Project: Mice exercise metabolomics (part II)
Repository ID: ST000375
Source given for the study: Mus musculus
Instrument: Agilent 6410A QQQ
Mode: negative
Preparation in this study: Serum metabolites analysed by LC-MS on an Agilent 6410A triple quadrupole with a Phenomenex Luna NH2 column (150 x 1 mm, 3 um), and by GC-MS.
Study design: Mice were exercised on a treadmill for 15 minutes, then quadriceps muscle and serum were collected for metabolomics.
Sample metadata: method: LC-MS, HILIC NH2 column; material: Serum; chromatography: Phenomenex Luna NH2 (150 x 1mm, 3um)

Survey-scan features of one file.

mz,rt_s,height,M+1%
330.982,1645,9.9e2,-
314.911,1646,1.3e3,-
155.954,1646,9.4e2,-
255.828,1647,1.8e3,-
257.825,1647,1.7e3,-
177.045,1647,1.5e3,-
256.242,1647,1.1e3,-
130.998,1647,8.6e2,-
417.078,1648,1.1e3,-
233.930,1649,3.2e3,-
287.917,1649,2.3e3,-
171.146,1649,1.8e3,-
345.096,1649,1.2e3,-
311.915,1649,1.0e3,-
885.554,1649,9.7e2,38
325.028,1650,2.3e3,-
470.261,1650,9.9e2,-
444.253,1650,8.8e2,-
292.898,1651,2.3e3,-
327.027,1651,1.0e3,-
299.826,1652,1.4e3,-
196.909,1652,1.2e3,-
513.295,1652,9.1e2,-
330.925,1653,1.8e3,-
248.048,1653,1.4e3,-
174.063,1654,1.2e3,-
345.093,1654,1.1e3,-
341.037,1654,8.6e2,-
136.941,1655,2.2e3,-
208.076,1655,2.1e3,-
366.892,1655,1.2e3,-
233.933,1656,2.7e3,-
515.295,1656,8.5e2,-
115.081,1657,1.2e3,-
219.851,1657,1.0e3,-
299.824,1657,1.0e3,-
134.903,1658,1.7e3,-
211.940,1658,8.7e2,-
258.926,1659,3.6e3,19
274.057,1659,1.4e3,-
268.907,1659,8.8e2,-
199.179,1660,1.1e3,-
285.103,1662,2.3e3,-
364.894,1662,2.2e3,-
366.892,1662,1.2e3,-
265.153,1663,2.1e3,-
330.985,1663,1.2e3,-
257.931,1663,1.0e3,-
214.919,1664,1.5e3,-
417.080,1664,1.0e3,-
287.915,1665,1.9e3,-
503.279,1665,1.3e3,-
155.953,1665,9.1e2,-
174.062,1666,9.9e2,-
280.992,1667,8.7e2,-
121.036,1667,8.5e2,-
292.897,1668,2.1e3,-
310.908,1668,1.6e3,-
177.047,1668,1.2e3,-
980.295,1668,8.6e2,-
250.989,1669,1.3e3,-
327.021,1669,9.1e2,-
332.923,1670,1.1e3,-
209.072,1671,1.2e3,-
197.813,1672,1.4e3,-
199.175,1672,1.2e3,-
268.161,1672,8.6e2,-
283.270,1673,2.5e3,-
235.187,1673,1.9e3,-
271.164,1673,1.2e3,-
195.816,1674,1.4e3,-
195.039,1674,9.2e2,-
312.913,1675,2.7e3,24
287.919,1675,1.6e3,-
263.061,1675,1.3e3,-
230.992,1675,1.2e3,-
694.960,1675,9.5e2,-
489.282,1676,9.6e2,-
250.983,1679,9.9e2,-
289.912,1679,8.9e2,-
275.114,1679,8.8e2,-
174.064,1680,1.0e3,-
234.928,1681,2.5e3,-
136.942,1681,2.0e3,-
214.922,1681,1.4e3,-
248.049,1681,1.3e3,-
330.924,1683,1.8e3,-
173.965,1684,1.5e3,-
115.083,1684,1.1e3,-
192.075,1684,9.0e2,-
289.914,1684,8.7e2,-
194.913,1685,3.0e3,-
256.244,1685,9.8e2,-
261.063,1686,2.8e3,-
134.899,1686,1.9e3,-
173.962,1686,1.8e3,-
115.080,1686,1.2e3,-
259.928,1686,9.5e2,-
265.155,1687,1.9e3,-
227.205,1687,1.4e3,-
214.919,1687,1.1e3,-
209.940,1688,1.9e3,-
121.033,1688,1.1e3,-
487.288,1690,1.2e3,-
489.285,1690,9.6e2,-
248.977,1691,3.1e3,-
211.936,1691,9.1e2,-
253.020,1691,8.9e2,-
287.916,1692,1.7e3,-
257.824,1692,1.5e3,-
115.081,1692,1.1e3,-
257.931,1693,1.1e3,-
293.184,1693,8.7e2,-
249.043,1695,4.0e3,-
327.024,1696,1.1e3,-
280.993,1696,8.9e2,-
193.061,1698,1.8e3,-
255.827,1699,1.4e3,-
256.243,1699,1.2e3,-
250.987,1699,9.5e2,-
330.981,1699,8.7e2,-
121.036,1700,8.5e2,-
199.174,1701,1.4e3,-
724.490,1702,1.1e3,-
330.924,1703,1.8e3,-
417.079,1703,1.4e3,-
209.938,1704,1.7e3,-
214.919,1704,1.2e3,-
330.977,1704,8.7e2,-
417.076,1705,1.3e3,-
726.005,1705,9.9e2,-
233.927,1706,2.5e3,-
255.826,1706,1.2e3,-
230.992,1706,8.8e2,-
194.910,1707,3.9e3,-
195.039,1707,9.8e2,-
157.127,1709,2.4e3,-
173.962,1709,1.4e3,-
208.075,1710,2.4e3,-
176.050,1711,2.8e3,-
310.905,1712,1.1e3,-
193.058,1713,1.8e3,-
280.993,1713,9.4e2,-
326.031,1713,8.8e2,-
325.025,1714,1.9e3,-
339.036,1714,1.2e3,-
258.926,1715,2.9e3,-
177.046,1715,1.3e3,-
261.062,1716,2.8e3,-
263.058,1716,1.3e3,-
233.930,1717,2.4e3,-
958.973,1719,1.4e3,-
155.954,1720,9.0e2,-
271.161,1721,9.0e2,-
285.105,1722,2.6e3,-
272.889,1722,1.7e3,-
364.897,1722,1.5e3,-
174.963,1723,1.2e3,-
724.993,1723,1.0e3,-
253.023,1724,9.1e2,-
380.979,1724,8.7e2,-
194.914,1725,3.3e3,-
250.984,1725,1.0e3,-
174.959,1726,1.2e3,-
235.187,1728,1.4e3,-
417.081,1728,1.4e3,-
249.042,1730,4.2e3,-
280.986,1730,1.1e3,-
345.092,1730,9.9e2,-
271.093,1730,8.5e2,-
258.924,1731,3.2e3,-
694.956,1731,8.5e2,-
958.978,1732,1.4e3,-
235.184,1733,1.5e3,-
214.919,1733,8.8e2,-
261.060,1734,3.0e3,-
176.048,1734,2.6e3,-
256.241,1734,1.2e3,-
326.033,1734,9.6e2,-
285.104,1735,2.8e3,-
345.096,1735,9.2e2,-
233.927,1736,2.2e3,-
725.495,1736,1.8e3,-
197.812,1736,1.6e3,-
248.048,1736,1.3e3,-
336.904,1737,1.8e3,-
253.027,1737,8.7e2,-
193.058,1738,2.0e3,-
263.059,1738,1.4e3,-
209.071,1738,1.2e3,-
195.037,1738,8.9e2,-
171.143,1739,1.8e3,-
227.207,1739,1.6e3,-
364.891,1739,1.5e3,-
292.895,1739,1.4e3,-
339.037,1740,1.6e3,-
250.983,1741,1.1e3,-
233.934,1742,2.0e3,-
134.902,1742,1.8e3,-
330.928,1742,1.5e3,-
255.830,1742,1.2e3,-
366.891,1743,9.2e2,-
293.184,1744,8.9e2,-
234.925,1745,2.2e3,-
330.979,1745,1.0e3,-
261.065,1746,3.3e3,-
283.272,1746,2.8e3,-
227.209,1746,1.7e3,20
209.077,1746,1.1e3,-
694.963,1746,8.8e2,-
143.113,1747,1.9e3,-
197.815,1747,1.2e3,-
195.819,1747,1.0e3,-
327.026,1747,9.3e2,-
119.036,1748,2.9e3,-
233.927,1748,2.1e3,-
325.022,1748,1.6e3,-
364.899,1749,1.3e3,-
157.126,1751,2.5e3,-
209.938,1751,1.4e3,-
143.110,1751,1.4e3,-
713.494,1751,8.8e2,-
194.913,1752,3.1e3,-
280.993,1753,9.8e2,-
345.091,1753,9.2e2,-
329.101,1753,8.7e2,-
258.929,1754,2.8e3,-
265.157,1755,2.4e3,-
325.030,1755,1.7e3,-
725.998,1755,1.6e3,-
287.919,1755,1.6e3,-
235.189,1755,1.3e3,-
364.893,1755,1.0e3,-
214.922,1755,9.9e2,-
248.052,1756,1.4e3,-
724.990,1756,1.0e3,-
288.917,1757,4.1e3,-
312.916,1757,1.8e3,-
274.059,1757,1.2e3,-
173.964,1757,1.2e3,-
160.849,1757,8.8e2,-
136.939,1759,1.7e3,-
214.918,1759,1.0e3,-
176.053,1760,3.2e3,-
265.154,1760,2.3e3,-
234.930,1760,2.0e3,-
417.082,1760,1.3e3,-
263.060,1761,1.5e3,-
196.908,1761,8.7e2,-
997.007,1762,1.1e3,-
241.220,1762,9.6e2,-
235.184,1765,1.5e3,-
364.891,1765,1.4e3,-
724.487,1765,1.3e3,-
272.886,1765,1.3e3,-
444.977,1765,8.9e2,-
345.096,1766,1.1e3,-
233.928,1767,2.3e3,-
265.152,1768,2.5e3,-
209.070,1768,1.1e3,-
314.911,1768,9.9e2,-
261.060,1769,3.2e3,-
250.986,1769,9.5e2,-
171.142,1770,1.7e3,-
59.018,1770,1.2e3,-
258.925,1771,2.8e3,-
253.024,1772,1.1e3,-
255.827,1772,9.4e2,-
176.049,1773,2.7e3,-
744.955,1773,9.2e2,-
263.058,1774,1.7e3,-
115.080,1774,1.5e3,-
738.503,1775,1.0e3,63
724.489,1775,9.7e2,-
288.915,1776,3.8e3,-
199.175,1776,1.3e3,-
129.097,1776,9.3e2,-
235.187,1777,1.3e3,-
724.991,1779,9.5e2,-
339.039,1780,1.6e3,-
227.205,1781,1.8e3,-
263.062,1781,1.3e3,-
341.036,1781,8.6e2,-
256.241,1782,1.3e3,-
330.979,1782,1.2e3,-
250.983,1783,1.0e3,-
345.093,1783,9.0e2,-
330.924,1784,1.6e3,-
177.045,1784,1.2e3,-
310.906,1785,9.3e2,-
271.161,1785,8.8e2,-
288.912,1786,3.9e3,-
195.813,1786,1.1e3,-
241.219,1786,9.7e2,-
214.919,1786,9.4e2,-
143.113,1787,1.9e3,-
134.899,1787,1.9e3,-
174.963,1787,9.5e2,-
119.034,1790,3.2e3,-
234.927,1790,1.9e3,-
227.206,1790,1.9e3,-
272.887,1790,1.5e3,-
173.961,1790,1.3e3,-
726.502,1790,1.1e3,76
230.988,1790,8.6e2,-
287.916,1791,1.4e3,-
196.909,1791,1.1e3,-
248.048,1792,1.6e3,-
195.815,1792,1.3e3,-
263.061,1795,1.4e3,-
209.937,1795,1.3e3,-
136.943,1795,1.3e3,-
255.828,1796,1.0e3,-
327.021,1796,9.2e2,-
130.996,1796,9.2e2,-
230.993,1796,9.1e2,-
284.271,1796,8.7e2,-
325.023,1797,2.1e3,-
195.037,1797,9.6e2,-
726.504,1798,1.2e3,-
227.208,1800,1.6e3,-
314.911,1800,8.7e2,-
196.906,1801,1.1e3,-
134.897,1802,1.9e3,-
274.057,1802,1.4e3,-
713.493,1802,8.9e2,-
280.993,1803,8.7e2,-
292.893,1804,9.7e2,-
258.925,1805,2.9e3,-
209.939,1805,1.5e3,-
199.810,1805,8.9e2,-
177.043,1806,1.3e3,-
263.058,1810,1.5e3,-
177.046,1810,1.1e3,-
129.095,1810,9.2e2,-
234.925,1813,1.7e3,-
121.035,1813,9.0e2,-
327.020,1813,8.6e2,-
283.268,1816,3.1e3,-
417.076,1816,1.7e3,-
284.273,1817,1.0e3,-
314.907,1818,1.1e3,-
345.092,1818,1.1e3,-
255.824,1818,9.3e2,-
233.928,1820,1.9e3,-
143.112,1820,1.8e3,-
339.038,1820,1.5e3,-
744.956,1820,9.1e2,-
121.032,1820,8.8e2,-
173.964,1821,9.8e2,-
713.500,1821,9.4e2,-
208.077,1822,1.9e3,-
197.812,1822,1.7e3,-
209.074,1822,1.2e3,-
271.090,1823,8.6e2,-
272.888,1825,1.4e3,-
364.893,1825,1.1e3,-
235.184,1826,1.2e3,-
275.109,1826,1.0e3,-
209.071,1827,1.4e3,-
248.048,1829,1.9e3,-
234.927,1830,1.7e3,-
345.095,1830,9.8e2,-
194.911,1831,2.9e3,-
250.983,1831,9.5e2,-
214.920,1831,9.1e2,-
157.128,1832,2.7e3,14
726.000,1832,1.2e3,-
176.051,1833,2.1e3,-
274.057,1833,1.6e3,-
136.942,1833,1.3e3,-
336.903,1834,1.9e3,-
292.898,1834,1.2e3,-
330.982,1834,9.4e2,-
130.996,1834,9.2e2,-
196.909,1835,9.4e2,-
288.914,1837,3.6e3,-
261.061,1837,3.4e3,-
325.025,1838,1.7e3,-
330.927,1838,1.4e3,-
316.067,1838,8.7e2,-
330.922,1839,1.4e3,-
176.048,1842,2.6e3,-
283.268,1843,3.6e3,18
256.239,1846,1.7e3,-
209.941,1846,1.3e3,-
341.033,1846,1.0e3,-
176.052,1847,2.9e3,-
177.045,1847,1.4e3,-
330.088,1847,9.2e2,-
174.960,1848,1.1e3,-
314.909,1848,1.1e3,-
694.958,1848,9.7e2,-
195.040,1848,8.6e2,-
271.091,1849,9.5e2,-
287.915,1850,1.3e3,-
225.082,1851,8.9e2,-
312.912,1852,1.9e3,-
234.925,1852,1.7e3,-
174.957,1852,1.1e3,-
